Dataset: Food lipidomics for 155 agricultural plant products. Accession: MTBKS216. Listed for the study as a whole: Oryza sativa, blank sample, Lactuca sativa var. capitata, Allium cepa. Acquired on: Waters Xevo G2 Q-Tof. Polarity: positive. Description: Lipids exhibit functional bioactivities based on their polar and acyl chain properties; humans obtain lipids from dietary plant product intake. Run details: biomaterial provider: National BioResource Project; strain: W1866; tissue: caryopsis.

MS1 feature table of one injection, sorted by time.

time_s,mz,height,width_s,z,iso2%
722,102.0934,7.0e2,4,-,-
722,1044.9658,5.8e2,4,-,-
723,195.1246,8.1e2,8,-,-
723,226.1843,7.8e2,2,-,-
723,875.7886,6.2e2,1,-,-
723,205.0841,6.0e2,4,-,-
723,399.3536,9.4e2,2,-,-
723,1018.9414,9.1e2,3,-,-
724,338.3353,1.0e3,2,-,-
724,393.2963,6.6e2,3,-,-
724,227.1277,1.2e3,3,-,-
724,153.0908,7.8e2,2,-,-
724,114.0926,7.1e2,6,-,-
724,193.1484,1.2e3,2,-,-
724,213.1159,9.1e2,2,-,-
724,156.1118,6.1e2,2,-,-
724,1043.9673,1.1e3,9,1,-
724,183.1006,7.4e2,3,-,-
725,280.1618,6.5e2,3,-,-
725,384.3388,5.9e2,4,-,-
725,393.2841,6.7e2,3,-,-
725,225.1109,6.3e2,3,-,-
725,251.1852,1.5e3,2,-,-
725,157.0813,8.8e2,2,-,-
726,205.0926,6.7e2,2,-,-
726,1042.9689,1.9e3,8,-,-
726,169.0845,9.7e2,2,-,-
726,1018.9685,6.8e2,2,-,-
726,420.3143,1.7e3,4,-,-
726,211.1340,9.8e2,11,-,-
726,293.1880,6.8e2,3,-,-
726,193.1513,6.5e2,2,-,-
726,279.1542,1.1e3,2,-,-
726,151.1006,7.5e2,4,-,-
726,237.1733,5.9e2,2,-,-
727,183.1028,1.1e3,8,-,-
727,371.3131,1.0e3,5,-,-
727,169.0863,8.2e2,2,-,-
727,171.1494,1.1e3,6,-,-
727,449.3356,8.4e2,3,-,-
728,874.7863,7.5e2,2,-,-
728,449.3415,7.0e2,2,-,-
728,195.1233,6.4e2,7,-,-
729,399.3414,8.7e2,3,-,-
729,163.1320,7.2e2,2,-,-
729,123.0796,7.3e2,2,-,-
729,205.0829,6.6e2,2,-,-
730,371.3192,6.9e2,1,-,-
730,327.0091,6.2e2,2,-,-
730,167.1041,1.0e3,1,-,-
730,267.1609,6.6e2,3,-,-
730,444.4020,9.2e2,4,-,-
731,213.1137,7.8e2,3,-,-
731,169.0875,1.2e3,7,-,-
731,209.1193,6.3e2,3,-,-
731,477.3644,7.2e2,3,-,-
732,237.1742,6.6e2,3,-,-
732,111.0921,6.3e2,14,-,-
732,371.3179,1.0e3,2,-,-
732,185.1187,8.7e2,3,-,-
732,157.0875,8.1e2,4,-,-
732,201.1135,7.0e2,3,-,-
732,195.1048,6.5e2,2,-,-
732,193.1440,1.2e3,12,-,-
732,101.0606,9.0e2,2,-,-
732,167.1115,6.0e2,4,-,-
733,338.3392,6.8e2,2,-,-
734,517.2922,7.5e2,4,-,-
734,205.0862,6.9e2,4,-,-
734,211.1694,6.1e2,2,-,-
734,123.0812,5.9e2,6,-,-
734,190.9602,1.3e3,9,-,-
734,416.3683,7.5e2,1,-,-
735,171.1510,1.6e3,5,-,-
735,227.1306,1.1e3,8,-,-
735,420.3210,1.9e3,3,-,-
735,141.0922,6.2e2,2,-,-
735,183.1003,1.1e3,2,-,-
735,171.1336,8.4e2,1,-,-
735,171.1050,5.8e2,10,-,-
736,413.2648,9.7e2,8,1,-
736,444.4030,1.2e3,3,-,-
736,477.3543,6.1e2,2,-,-
736,449.3460,8.7e2,4,-,-
736,229.1424,7.1e2,12,-,-
737,129.1031,1.8e3,18,-,-
737,139.0393,9.7e2,3,-,-
737,449.3401,9.0e2,4,-,-
737,237.1761,6.6e2,4,-,-
737,309.2227,6.8e2,3,-,-
738,428.3883,9.7e2,2,-,-
738,227.2049,7.7e2,1,-,-
739,427.3788,1.9e3,7,-,-
739,169.0849,1.2e3,4,-,-
739,171.1468,1.2e3,2,-,-
739,261.1489,7.3e2,2,-,-
739,101.0594,6.8e2,5,-,-
740,183.1031,9.8e2,14,-,-
740,155.1079,7.8e2,6,-,-
740,130.1559,7.5e2,1,-,-
740,183.1006,7.9e2,4,-,-
740,393.2775,6.1e2,2,-,-
740,413.2583,1.5e3,2,-,-
740,114.0894,1.0e3,2,-,-
740,102.0912,1.1e3,2,-,-
740,255.1237,7.8e2,2,-,-
741,371.3124,1.2e3,6,-,-
741,167.1046,5.9e2,3,-,-
742,444.4006,6.2e2,2,-,-
743,243.1223,6.6e2,3,-,-
743,185.1176,7.7e2,7,-,-
743,195.1396,6.9e2,3,-,-
743,193.1441,1.2e3,5,-,-
743,207.1591,8.1e2,3,-,-
743,399.3425,1.2e3,3,-,-
743,153.0910,7.6e2,2,-,-
743,441.2994,6.5e2,3,-,-
743,280.1628,6.4e2,4,-,-
743,157.0837,5.9e2,2,-,-
744,147.9344,1.6e3,3,-,-
744,157.0911,7.3e2,2,-,-
745,139.0470,5.9e2,4,-,-
745,260.1523,1.0e3,2,-,-
745,393.3003,8.9e2,3,-,-
745,413.2655,9.5e2,8,-,-
746,428.3802,8.9e2,4,-,-
746,371.3167,7.7e2,4,-,-
746,309.2226,6.4e2,2,-,-
747,171.1465,1.1e3,4,-,-
747,371.3068,7.1e2,2,-,-
747,902.8288,6.2e2,2,-,-
747,163.1326,6.0e2,6,-,-
747,164.9567,7.6e2,3,-,-
747,371.3245,7.5e2,2,-,-
747,477.3726,6.7e2,3,-,-
747,209.1211,5.9e2,2,-,-
747,444.4046,1.1e3,10,-,-
747,201.1114,6.9e2,1,-,-
748,199.1704,7.0e2,3,-,-
748,211.1319,1.5e3,7,-,-
748,239.1256,6.2e2,1,-,-
748,171.1309,7.4e2,1,-,-
748,139.0450,6.5e2,4,-,-
748,205.0862,8.1e2,2,-,-
748,213.1118,7.8e2,4,-,-
748,195.1198,7.7e2,3,-,-
749,195.1248,6.4e2,2,-,-
749,413.2736,6.9e2,6,-,-
749,399.3464,1.3e3,17,1,-
749,123.0820,7.3e2,2,-,-
750,876.8216,6.2e2,3,-,-
750,193.1420,9.6e2,3,-,-
751,449.3458,6.9e2,4,-,-
751,171.1033,5.9e2,4,-,-
751,103.1111,1.3e3,2,-,-
751,371.3112,1.0e3,3,-,-
751,171.1514,1.4e3,2,-,-
751,371.3181,1.3e3,5,-,-
751,205.0864,9.4e2,2,-,-
752,1019.9463,8.0e2,2,-,-
752,1020.9882,6.9e2,4,-,-
752,207.1614,6.0e2,4,-,-
752,420.3222,1.5e3,11,-,-
752,195.1248,8.6e2,2,-,-
752,183.0974,7.9e2,1,-,-
752,413.2626,8.6e2,2,-,-
753,129.1024,1.6e3,9,-,-
753,235.1569,6.2e2,2,-,-
753,217.1071,8.4e2,1,-,-
753,255.1603,6.2e2,2,-,-
753,293.1797,7.5e2,3,-,-
754,101.0608,6.2e2,1,-,-
754,103.1164,6.0e2,4,-,-
754,444.3997,1.1e3,2,-,-
754,428.3883,6.9e2,3,-,-
754,115.0746,5.8e2,5,-,-
755,114.0909,6.5e2,2,-,-
755,399.3486,1.2e3,5,-,-
755,393.2921,6.3e2,3,-,-
755,478.3576,1.0e3,2,-,-
755,151.0974,9.3e2,6,-,-
755,239.1302,5.9e2,3,-,-
756,420.3126,1.2e3,3,-,-
756,399.3446,1.1e3,5,-,-
756,167.1069,6.8e2,4,-,-
756,199.1700,6.0e2,3,-,-
756,413.2691,7.6e2,2,-,-
756,253.1385,1.0e3,2,-,-
756,153.0925,5.9e2,2,-,-
757,171.1486,1.5e3,11,-,-
757,185.1175,7.1e2,10,-,-
757,169.0824,6.9e2,3,-,-
757,171.1285,7.9e2,2,-,-
757,190.9578,1.8e3,18,-,-
757,195.1194,9.3e2,3,-,-
757,310.2153,8.0e2,1,-,-
757,449.3420,6.2e2,2,-,-
757,309.2277,6.1e2,4,-,-
758,117.0916,9.1e2,1,-,-
758,139.0480,6.5e2,5,-,-
759,225.1058,9.2e2,3,-,-
759,199.1732,6.1e2,4,-,-
759,413.2667,1.1e3,5,-,-
759,151.0964,1.2e3,8,-,-
759,241.1434,6.3e2,4,-,-
759,267.1558,6.3e2,8,-,-
760,209.1137,6.8e2,1,-,-
760,135.1047,5.9e2,2,-,-
760,399.3465,1.4e3,3,-,-
760,441.3042,7.3e2,2,-,-
760,229.1459,7.0e2,2,-,-
760,171.1331,6.4e2,3,-,-
760,346.2756,5.9e2,4,-,-
760,271.1568,6.5e2,3,-,-
761,444.4030,8.7e2,4,-,-
762,246.1702,7.2e2,2,-,-
762,207.1610,5.9e2,4,-,-
762,244.1527,1.0e3,1,-,-
762,114.0930,9.7e2,1,-,-
762,371.3204,8.6e2,3,-,-
762,253.1391,7.9e2,2,-,-
762,211.1345,8.4e2,4,-,-
763,195.1193,8.3e2,2,-,-
763,213.1478,6.1e2,2,-,-
763,157.0839,1.1e3,2,-,-
763,182.1882,6.1e2,2,-,-
763,251.1586,6.1e2,2,-,-
764,129.1019,1.3e3,9,-,-
764,149.0248,1.9e3,5,-,-
764,413.2759,6.7e2,1,-,-
764,215.1283,6.0e2,1,-,-
765,188.9578,1.5e3,17,-,-
765,193.1448,1.0e3,2,-,-
765,156.1148,7.7e2,3,-,-
765,171.1460,1.2e3,3,-,-
765,183.1015,1.2e3,2,-,-
765,371.3052,7.4e2,2,-,-
765,185.1191,5.9e2,4,-,-
766,171.1019,7.4e2,4,-,-
766,848.7621,6.1e2,1,-,-
766,193.1227,6.0e2,3,-,-
766,449.3394,6.8e2,1,-,-
766,419.3207,1.7e3,2,-,-
767,185.1133,1.0e3,2,-,-
767,255.1578,9.5e2,1,-,-
768,183.1026,1.2e3,2,-,-
768,288.1827,7.2e2,2,-,-
768,128.1044,7.1e2,2,-,-
768,209.1178,8.2e2,6,-,-
768,211.0981,7.3e2,1,-,-
768,187.1260,6.4e2,2,-,-
768,309.2333,6.2e2,3,-,-
769,267.1506,7.4e2,3,-,-
769,144.9850,6.6e2,2,-,-
769,392.2804,1.0e3,2,-,-
769,102.0911,1.0e3,1,-,-
769,285.1317,7.0e2,2,-,-
769,413.2666,6.4e2,2,-,-
769,215.1258,6.3e2,2,-,-
769,183.1002,1.3e3,3,-,-
769,211.1309,1.3e3,5,1,-
769,207.1595,6.1e2,5,-,-
769,223.1338,6.9e2,4,-,-
770,260.1510,8.5e2,8,-,-
770,392.2889,7.6e2,4,-,-
770,318.1889,6.7e2,3,-,-
770,269.2467,6.1e2,3,-,-
770,156.0789,9.3e2,3,-,-
770,874.7852,8.1e2,1,-,-
770,244.1541,8.0e2,6,-,-
771,225.1087,9.0e2,1,-,-
771,157.0806,7.1e2,2,-,-
771,175.1192,6.7e2,1,-,-
771,225.1506,1.1e3,2,-,-
771,119.0905,9.9e2,2,-,-
771,171.1273,8.3e2,1,-,-
771,245.1384,6.4e2,4,-,-
771,205.0903,5.9e2,3,-,-
772,253.1432,1.2e3,4,-,-
772,237.1512,7.0e2,3,-,-
772,101.0577,8.5e2,2,-,-
772,215.0244,8.0e2,2,-,-
772,199.0008,7.9e2,1,-,-
772,167.1080,7.6e2,7,-,-
772,187.0972,6.0e2,10,-,-
773,539.8792,1.1e3,1,-,-
773,269.1373,1.0e3,4,-,-
773,523.8638,9.2e2,1,-,-
773,234.0550,7.8e2,3,-,-
773,484.8303,7.2e2,1,-,-
773,139.0443,6.5e2,3,-,-
773,141.0901,8.4e2,3,-,-
773,225.1164,8.6e2,2,-,-
773,139.0497,7.4e2,2,-,-
773,231.1397,7.2e2,2,-,-
774,245.1424,7.5e2,3,-,-
774,288.1790,6.4e2,4,-,-
774,251.1877,1.3e3,4,-,-
774,171.1491,1.2e3,2,-,-
774,213.1124,9.0e2,7,-,-
774,169.0863,1.7e3,6,-,-
774,103.1122,8.1e2,3,-,-
774,243.1240,6.5e2,2,-,-
774,185.0786,6.4e2,5,-,-
774,195.1325,6.0e2,3,-,-
774,190.9573,1.5e3,10,-,-
774,183.1036,1.2e3,4,-,-
774,149.0200,7.1e2,2,-,-
775,171.1020,6.9e2,10,-,-
775,309.2203,6.7e2,2,-,-
775,269.1375,6.6e2,3,-,-
775,141.0927,6.3e2,1,-,-
775,155.1067,8.9e2,12,-,-
775,130.1605,6.8e2,1,-,-
775,211.0984,6.5e2,3,-,-
775,255.1237,6.0e2,3,-,-
775,274.1580,6.2e2,2,-,-
776,229.1458,8.1e2,2,-,-
776,195.1387,6.5e2,2,-,-
776,156.1105,6.0e2,3,-,-
776,141.0899,9.0e2,2,-,-
776,195.1033,6.8e2,1,-,-
776,113.0595,6.0e2,1,-,-
776,137.0953,9.3e2,1,-,-
776,156.0767,8.4e2,5,-,-
777,246.1734,8.8e2,3,-,-
777,146.9818,1.3e3,2,-,-
777,171.1437,8.0e2,2,-,-
777,257.1358,6.0e2,5,-,-
778,188.9585,1.5e3,32,-,-
778,101.0583,8.7e2,1,-,-
778,279.1568,7.6e2,2,-,-
778,391.2820,1.0e3,3,-,-
778,244.1549,7.7e2,3,-,-
778,179.1070,6.9e2,5,-,-
778,155.1088,1.2e3,1,-,-
778,186.0434,9.3e2,1,-,-
778,239.1285,8.6e2,4,-,-
778,262.1641,7.5e2,6,1,-
778,225.1126,9.5e2,6,-,-
778,201.1140,7.6e2,3,-,-
778,245.1378,6.3e2,4,-,-
778,149.0272,6.1e2,2,-,-
778,225.0737,5.9e2,2,-,-
779,253.1462,1.1e3,2,-,-
779,157.0869,1.2e3,12,-,-
779,239.1231,6.3e2,3,-,-
779,213.1131,1.1e3,7,-,-
779,255.1985,6.7e2,2,-,-
779,251.1297,6.5e2,2,-,-
779,209.1156,5.9e2,2,-,-
779,185.1173,9.3e2,4,-,-
779,171.1465,9.1e2,2,-,-
779,200.0626,7.1e2,2,-,-
779,187.0948,6.0e2,4,-,-
780,197.1176,9.2e2,4,-,-
780,241.1403,8.4e2,5,-,-
780,199.0941,7.1e2,7,-,-
780,211.1347,1.6e3,7,-,-
780,229.1446,1.1e3,3,1,-
780,211.0985,8.0e2,2,-,-
781,139.0471,9.7e2,3,-,-
781,213.1477,8.8e2,8,-,-
781,167.1103,6.9e2,2,-,-
781,201.1120,9.9e2,2,-,-
781,187.0984,6.4e2,2,-,-
781,121.1228,6.3e2,6,-,-
782,246.1741,8.8e2,4,-,-
782,304.1754,8.7e2,2,-,-
782,239.1282,7.5e2,3,-,-
782,285.1650,7.0e2,3,-,-
782,185.0797,6.8e2,1,-,-
782,274.1633,6.4e2,6,-,-
782,141.0884,6.1e2,4,-,-
782,123.0772,8.8e2,3,-,-
782,288.1786,7.5e2,5,-,-
782,211.0961,1.0e3,4,-,-
783,211.1313,1.8e3,5,-,-
783,193.1435,7.2e2,2,-,-
783,255.1196,7.1e2,3,-,-
783,237.1483,7.5e2,4,-,-
783,201.1151,7.2e2,2,-,-
783,267.1618,6.4e2,4,-,-
784,186.0439,7.8e2,3,-,-
784,229.1444,1.1e3,3,-,-
784,197.1181,8.4e2,3,-,-
784,239.1323,6.7e2,4,-,-
784,195.1331,6.7e2,2,-,-
784,149.0288,5.9e2,2,-,-
784,170.1323,1.3e3,2,-,-
784,171.1021,1.2e3,7,-,-
784,170.0865,6.0e2,1,-,-
784,267.1176,7.2e2,2,-,-
784,151.1137,6.5e2,3,-,-
784,181.0827,6.3e2,2,-,-
785,260.1497,1.0e3,11,-,-
785,167.1070,1.1e3,7,-,-
785,215.1288,9.6e2,2,-,-
785,253.1439,9.1e2,2,-,-
785,225.1122,8.7e2,7,-,-
